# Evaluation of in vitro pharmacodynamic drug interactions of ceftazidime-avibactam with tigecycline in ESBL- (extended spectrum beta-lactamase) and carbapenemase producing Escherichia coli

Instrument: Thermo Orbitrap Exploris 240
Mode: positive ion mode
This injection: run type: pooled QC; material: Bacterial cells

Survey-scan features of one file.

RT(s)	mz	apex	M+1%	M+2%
576	506.2967	1.1e6	30	-
576	495.2555	8.9e5	-	-
576	303.1295	8.8e5	-	-
576	652.2925	7.8e5	29	-
577	736.3609	2.7e6	34	9
577	721.3136	6.6e5	39	-
578	265.0850	1.1e6	11	-
578	543.2764	8.4e5	16	-
578	390.1866	7.4e5	-	-
578	253.0929	7.3e5	-	-
578	387.1871	6.5e5	-	-
578	354.0785	5.9e5	-	-
579	301.0824	1.1e6	-	-
579	408.1794	5.9e5	-	-
580	239.1024	2.5e6	12	-
580	488.2344	9.5e5	23	-
581	86.0962	5.8e6	-	-
581	277.0849	1.5e6	12	25
581	182.0809	8.2e5	-	-
581	536.2373	6.3e5	31	-
581	148.0602	5.9e5	-	-
581	380.1482	5.8e5	-	-
582	355.1972	2.4e6	18	-
582	656.3237	8.0e5	-	-
582	289.1502	7.4e5	26	-
583	76.0391	4.9e6	-	-
583	318.1655	3.6e6	14	-
583	244.1653	1.9e6	16	-
583	416.2136	1.1e6	-	-
583	384.1761	6.1e5	-	-
584	340.1869	1.8e6	18	-
584	575.3024	1.0e6	25	-
584	241.1180	9.5e5	-	-
584	501.3137	8.7e5	27	-
584	233.1494	7.1e5	-	-
584	416.2863	6.2e5	-	-
585	120.0806	1.8e6	-	-
585	259.1419	1.0e6	-	-
585	430.1928	6.5e5	-	-
586	203.1137	1.9e6	-	-
586	267.1085	1.8e6	14	18
586	366.2134	6.3e5	-	-
587	331.1721	2.0e6	-	-
587	328.1976	1.9e6	19	-
587	303.1118	1.9e6	13	-
587	206.1021	1.3e6	-	-
587	387.2858	7.7e5	-	-
587	192.0864	6.2e5	-	-
587	398.2030	7.2e6	19	-
587	287.1710	4.1e6	13	-
587	288.2026	3.5e6	12	-
587	357.1877	2.7e6	19	-
587	553.8006	2.2e6	51	-
587	203.1024	2.2e6	-	-
587	156.0766	1.2e6	-	-
587	427.1818	1.2e6	24	-
587	243.1449	8.8e5	-	-
587	311.1346	8.4e5	-	-
587	155.0925	7.6e5	-	-
587	301.1502	7.2e5	-	-
588	511.2503	3.6e6	26	-
588	246.1446	2.5e6	18	-
588	303.1659	1.7e6	14	-
588	536.3182	1.2e6	36	-
589	388.2680	1.2e6	-	-
590	120.0653	5.5e6	-	-
590	598.3184	1.3e6	21	-
591	465.2007	2.2e6	25	-
591	616.2924	1.6e6	34	-
591	304.1499	1.4e6	-	-
591	626.3128	1.2e6	32	-
591	617.3603	8.6e5	29	-
591	129.0656	6.2e5	-	-
592	298.1869	1.9e6	19	-
593	72.0806	4.9e6	-	-
593	334.1604	2.5e6	22	-
593	459.2445	6.4e5	-	-
594	70.0650	5.9e6	-	-
594	150.0581	4.9e6	-	-
594	265.0850	3.5e6	11	5
594	186.1234	3.3e6	14	-
594	274.1758	1.3e6	15	-
594	370.1580	1.2e6	13	-
594	274.1394	8.9e5	-	-
594	275.1234	8.6e5	-	-
594	473.1873	8.2e5	26	-
594	410.1916	7.7e5	-	-
594	201.1231	7.5e5	-	-
594	287.1346	6.9e5	-	-
594	286.1610	6.1e5	-	-
595	118.0861	7.0e6	-	-
595	376.1710	3.2e6	16	-
595	287.1478	1.3e6	11	-
596	468.2082	1.9e6	19	-
596	74.0599	1.7e6	-	-
596	483.2555	1.6e6	-	-
596	437.2502	1.2e6	20	-
597	390.1867	2.8e6	20	-
597	161.0918	2.7e6	10	-
597	274.1869	7.0e5	-	-
599	186.1235	5.8e6	13	-
599	423.2597	5.4e6	23	3
599	269.1103	2.9e6	13	-
599	408.1761	2.3e6	21	-
599	291.1423	1.9e6	15	-
599	269.1506	1.2e6	-	-
599	488.3073	8.0e5	-	-
599	269.1479	7.0e5	-	-
599	594.2974	6.0e5	-	-
599	258.1098	6.5e6	10	-
599	170.0922	1.8e6	7	-
599	269.1678	1.3e6	-	-
601	72.0806	5.4e6	-	-
601	120.0653	5.1e6	-	-
602	284.1712	1.4e6	18	16
603	493.2497	5.3e6	26	6
603	148.0602	2.7e6	8	-
603	248.1259	1.5e6	-	-
603	72.0794	1.3e6	-	-
603	133.0605	1.2e6	-	-
603	229.1180	8.9e5	-	-
603	258.1559	7.8e5	-	-
604	334.1604	4.1e6	13	-
604	446.2967	2.7e6	19	-
604	580.2815	1.3e6	22	63
604	537.2183	1.1e6	23	-
605	118.0860	6.6e6	-	-
605	269.1131	3.6e6	13	-
605	475.2392	2.4e6	23	-
605	313.0792	6.3e5	19	-
605	308.1236	6.0e5	-	-
606	86.0963	7.1e6	-	-
606	106.0497	3.3e6	-	-
606	74.0599	1.7e6	-	-
606	133.0315	1.2e6	-	-
606	244.1654	7.8e5	-	-
606	304.1499	7.7e5	-	-
607	291.0971	5.0e6	15	-
607	190.1184	2.4e6	10	-
607	256.1422	8.2e5	-	-
608	133.0605	4.5e6	4	-
608	414.2090	1.6e6	16	-
609	458.2967	8.4e5	-	-
609	357.2637	7.7e5	-	-
609	515.2566	7.3e5	-	-
609	112.0867	6.7e5	-	-
610	104.0704	4.5e6	-	-
610	751.3715	1.5e6	36	-
610	175.1075	1.3e6	8	-
610	388.1346	8.1e5	-	-
610	358.2463	6.3e5	-	-
610	260.1238	6.0e5	-	-
611	60.0442	5.9e6	-	-
611	587.2595	3.1e6	24	-
611	179.1283	2.0e6	-	-
611	457.2398	1.7e6	23	-
611	260.1966	8.6e5	-	-
611	568.2716	3.7e6	28	-
611	270.1576	3.5e6	-	-
611	251.1500	3.4e6	-	-
611	191.1024	2.8e6	8	-
611	525.3387	2.8e6	31	7
611	88.0391	2.5e6	-	-
611	345.2492	2.1e6	23	-
611	269.1506	1.7e6	8	-
611	269.1678	1.4e6	-	-
611	410.1553	8.2e5	-	-
611	83.0602	6.8e5	-	-
611	110.0568	6.4e5	-	-
611	269.1000	6.1e5	-	-
612	270.1808	2.6e6	18	-
612	120.0806	2.0e6	-	-
612	269.1700	1.9e6	-	-
612	271.1672	1.5e6	-	-
612	513.3134	7.4e5	27	-
612	269.1728	7.4e5	-	-
612	354.2132	7.2e5	-	-
613	561.7977	1.2e6	65	-
614	269.1518	2.1e6	6	13
614	346.0542	1.0e6	-	-
615	608.2664	6.2e5	-	-
616	272.1349	4.0e6	13	-
616	390.1866	2.7e6	16	-
616	484.2032	8.1e5	-	-
616	269.2195	6.8e5	-	-
617	156.0766	2.9e6	7	-
617	269.1529	2.2e6	-	-
617	291.1423	1.7e6	15	-
617	331.1607	9.1e5	-	-
617	412.1838	7.8e5	28	-
617	110.0711	6.5e5	-	-
617	67.2906	6.0e5	-	-
617	329.1815	5.9e5	25	-
619	516.3132	2.1e6	20	-
619	120.0805	1.8e6	-	-
619	555.2287	1.4e6	39	-
619	755.3551	1.2e6	32	-
619	403.2181	8.0e5	-	-
619	568.2596	7.3e5	-	-
619	537.2657	6.5e5	45	-
